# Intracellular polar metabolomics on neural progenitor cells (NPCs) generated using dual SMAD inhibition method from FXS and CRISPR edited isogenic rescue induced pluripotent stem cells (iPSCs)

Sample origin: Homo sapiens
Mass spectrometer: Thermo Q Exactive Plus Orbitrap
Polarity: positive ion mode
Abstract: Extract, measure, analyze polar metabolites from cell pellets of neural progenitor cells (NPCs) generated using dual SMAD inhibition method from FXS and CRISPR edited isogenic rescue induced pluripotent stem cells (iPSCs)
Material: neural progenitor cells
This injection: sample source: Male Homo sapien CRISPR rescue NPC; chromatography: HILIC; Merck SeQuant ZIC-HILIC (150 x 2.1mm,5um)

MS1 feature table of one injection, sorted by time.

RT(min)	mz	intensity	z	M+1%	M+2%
5.52	286.159	3.1e5	-	-	-
5.52	118.084	2.9e5	-	-	-
5.52	432.200	2.3e5	-	-	-
5.54	221.095	6.5e5	-	-	-
5.54	734.275	5.9e5	-	-	-
5.54	726.287	3.1e5	-	-	-
5.57	262.091	7.7e5	-	-	-
5.57	119.300	6.1e5	-	-	-
5.57	79.478	5.2e5	-	-	-
5.57	451.196	4.3e5	-	-	-
5.57	187.126	4.2e5	-	-	-
5.57	152.082	3.7e5	-	-	-
5.59	79.477	3.0e5	-	-	-
5.59	143.118	1.8e5	-	-	-
5.62	753.256	8.1e5	-	-	-
5.62	242.098	5.1e5	-	-	-
5.62	81.976	2.9e5	-	-	-
5.66	286.159	3.7e5	-	-	-
5.66	302.102	3.1e5	-	-	-
5.66	406.167	2.6e5	-	-	-
5.69	312.195	7.2e5	-	-	-
5.69	954.901	3.2e5	-	-	-
5.69	481.195	3.0e5	-	-	-
5.69	506.203	2.5e5	-	-	-
5.71	285.167	7.0e5	-	-	-
5.71	118.091	2.5e5	-	-	-
5.73	517.156	6.0e5	-	-	-
5.73	726.287	3.2e5	2	93	-
5.73	754.258	3.1e5	-	-	-
5.73	409.211	2.3e5	-	-	-
5.76	432.200	1.4e5	-	-	-
5.78	607.238	5.2e5	2	66	-
5.78	977.382	4.1e5	-	-	-
5.78	315.017	3.4e5	-	-	-
5.78	283.096	1.9e5	-	-	-
5.80	443.195	4.3e5	-	-	-
5.80	81.920	1.9e5	-	-	-
5.80	124.040	1.3e5	-	-	-
5.83	130.050	6.8e5	-	-	-
5.83	263.083	3.5e5	-	-	-
5.83	533.124	3.3e5	-	-	-
5.83	342.169	3.3e5	-	-	-
5.83	488.188	2.5e5	-	-	-
5.83	396.227	2.4e5	-	-	-
5.83	534.122	2.1e5	-	-	-
5.83	175.144	2.0e5	-	-	-
5.83	317.083	1.8e5	-	-	-
5.83	235.074	1.6e5	-	-	-
5.83	99.056	1.6e5	-	-	-
5.83	374.160	1.5e5	-	-	-
5.83	365.157	1.4e5	-	-	-
5.83	167.093	1.3e5	-	-	-
5.83	352.164	1.3e5	-	-	-
5.83	537.141	1.1e5	-	-	-
5.85	189.087	6.3e5	-	-	-
5.85	304.299	4.8e5	-	-	-
5.85	248.149	4.7e5	-	-	-
5.85	382.211	3.6e5	1	22	-
5.85	118.082	3.0e5	-	-	-
5.85	255.101	3.0e5	-	-	-
5.85	164.092	2.7e5	-	-	-
5.85	102.055	2.6e5	-	-	-
5.85	173.128	2.4e5	-	-	-
5.85	134.118	1.8e5	-	-	-
5.85	388.253	1.5e5	-	-	-
5.85	158.040	1.2e5	-	-	-
5.85	222.116	1.2e5	-	-	-
5.85	146.060	1.2e5	-	-	-
5.85	213.094	9.2e4	-	-	-
5.85	131.120	8.1e4	-	-	-
5.85	182.085	7.3e4	-	-	-
5.87	710.275	3.4e5	1	23	-
5.87	176.037	3.0e5	-	-	-
5.87	759.265	2.3e5	-	-	-
5.90	472.176	3.4e5	-	-	-
5.90	299.174	1.3e5	-	-	-
5.90	521.169	1.1e5	-	-	-
5.90	391.233	8.7e4	-	-	-
5.90	263.092	8.0e4	-	-	-
5.90	87.044	7.2e4	-	-	-
5.92	283.069	3.2e5	-	-	-
5.92	126.066	1.6e5	-	-	-
5.92	172.060	1.4e5	-	-	-
5.92	211.069	9.0e4	-	-	-
5.92	472.161	8.3e4	-	-	-
5.92	258.108	7.8e4	-	-	-
5.95	247.166	4.2e5	-	-	-
5.95	163.108	1.1e5	-	-	-
5.95	223.074	9.9e4	-	-	-
5.97	354.078	3.5e5	-	-	-
5.97	150.077	2.1e5	-	-	-
5.97	601.334	1.9e5	1	41	-
5.97	228.232	1.2e5	-	-	-
5.97	106.051	9.3e4	-	-	-
5.97	284.206	6.9e4	-	-	-
5.97	114.078	6.6e4	-	-	-
5.99	148.060	1.1e5	-	-	-
5.99	227.064	1.0e5	-	-	-
5.99	192.024	8.5e4	-	-	-
5.99	205.082	7.0e4	-	-	-
5.99	111.044	6.3e4	-	-	-
6.02	186.124	4.8e5	-	-	-
6.02	202.107	3.2e5	-	-	-
6.02	153.102	3.0e5	-	-	-
6.02	195.123	2.9e5	-	-	-
6.02	141.066	2.0e5	-	-	-
6.02	232.040	2.0e5	-	-	-
6.02	321.131	2.0e5	-	-	-
6.02	186.076	1.9e5	-	-	-
6.02	283.175	1.8e5	-	-	-
6.02	121.040	1.8e5	-	-	-
6.02	300.201	1.4e5	-	-	-
6.02	261.030	1.2e5	-	-	-
6.02	180.113	1.1e5	-	-	-
6.02	242.284	7.4e4	-	-	-
6.02	164.082	6.7e4	-	-	-
6.02	248.233	6.6e4	-	-	-
6.02	421.173	6.6e4	-	-	-
6.02	163.112	5.8e4	-	-	-
6.02	232.154	5.4e4	-	-	-
6.02	136.056	5.1e4	-	-	-
6.04	204.087	3.3e5	-	-	-
6.04	155.118	2.4e5	-	-	-
6.04	409.183	1.3e5	-	-	-
6.04	135.092	1.0e5	-	-	-
6.04	260.053	8.3e4	-	-	-
6.04	280.186	7.2e4	-	-	-
6.04	294.202	6.9e4	-	-	-
6.04	118.092	6.9e4	-	-	-
6.04	200.058	6.6e4	-	-	-
6.07	244.092	4.5e5	-	-	-
6.07	266.074	4.5e5	-	-	-
6.07	282.048	1.6e5	-	-	-
6.07	215.103	1.1e5	-	-	-
6.07	169.076	7.5e4	-	-	-
6.09	73.077	3.3e5	-	-	-
6.09	138.055	2.6e5	-	-	-
6.09	222.097	1.2e5	-	-	-
6.09	151.097	1.1e5	-	-	-
6.09	163.098	9.3e4	-	-	-
6.09	108.068	8.3e4	-	-	-
6.09	158.117	7.9e4	-	-	-
6.09	161.071	7.3e4	-	-	-
6.09	248.078	5.8e4	-	-	-
6.09	174.102	5.6e4	-	-	-
6.11	137.071	2.0e5	-	-	-
6.11	339.373	2.0e5	-	-	-
6.11	157.061	1.9e5	-	-	-
6.11	165.113	1.5e5	-	-	-
6.11	217.105	9.0e4	-	-	-
6.11	148.087	7.8e4	-	-	-
6.11	150.055	7.7e4	-	-	-
6.11	212.105	7.4e4	-	-	-
6.11	307.165	6.2e4	-	-	-
6.14	146.980	4.6e5	-	-	-
6.14	123.092	2.2e5	-	-	-
6.14	205.118	7.8e4	-	-	-
6.14	186.160	7.1e4	-	-	-
6.14	233.078	6.8e4	-	-	-
6.16	107.061	4.6e5	-	-	-
6.16	109.076	4.3e5	-	-	-
6.16	133.097	2.1e5	-	-	-
6.16	167.081	1.9e5	-	-	-
6.16	270.217	7.5e4	-	-	-
6.16	138.091	5.9e4	-	-	-
6.16	203.223	5.9e4	-	-	-
6.16	160.181	5.2e4	-	-	-
6.16	185.165	4.8e4	-	-	-
6.18	112.087	4.8e5	-	-	-
6.18	150.077	3.3e5	-	-	-
6.18	277.104	1.4e5	-	-	-
6.18	130.106	1.1e5	-	-	-
6.18	91.095	8.9e4	-	-	-
6.18	156.991	8.1e4	-	-	-
6.18	89.060	6.8e4	-	-	-
6.18	253.147	5.8e4	-	-	-
6.18	268.119	5.2e4	-	-	-
6.21	193.118	2.0e5	-	-	-
6.21	331.168	8.2e4	-	-	-
6.23	146.027	2.1e5	-	-	-
6.23	222.112	1.4e5	-	-	-
6.23	161.096	6.5e4	-	-	-
6.23	72.045	5.9e4	-	-	-
6.23	514.249	5.9e4	-	-	-
6.26	187.108	5.0e5	-	-	-
6.26	174.039	1.4e5	-	-	-
6.26	227.114	6.7e4	-	-	-
6.26	126.077	6.4e4	-	-	-
6.28	194.048	8.4e5	1	9	-
6.28	237.196	1.1e5	-	-	-
6.28	221.092	5.7e4	-	-	-
6.28	282.083	5.0e4	-	-	-
6.30	128.954	1.4e5	-	-	-
6.30	158.027	1.3e5	-	-	-
6.30	277.199	1.2e5	-	-	-
6.30	182.081	8.6e4	-	-	-
6.30	140.126	8.3e4	-	-	-
6.30	223.108	7.2e4	-	-	-
6.33	302.123	2.5e5	-	-	-
6.33	189.131	1.0e5	-	-	-
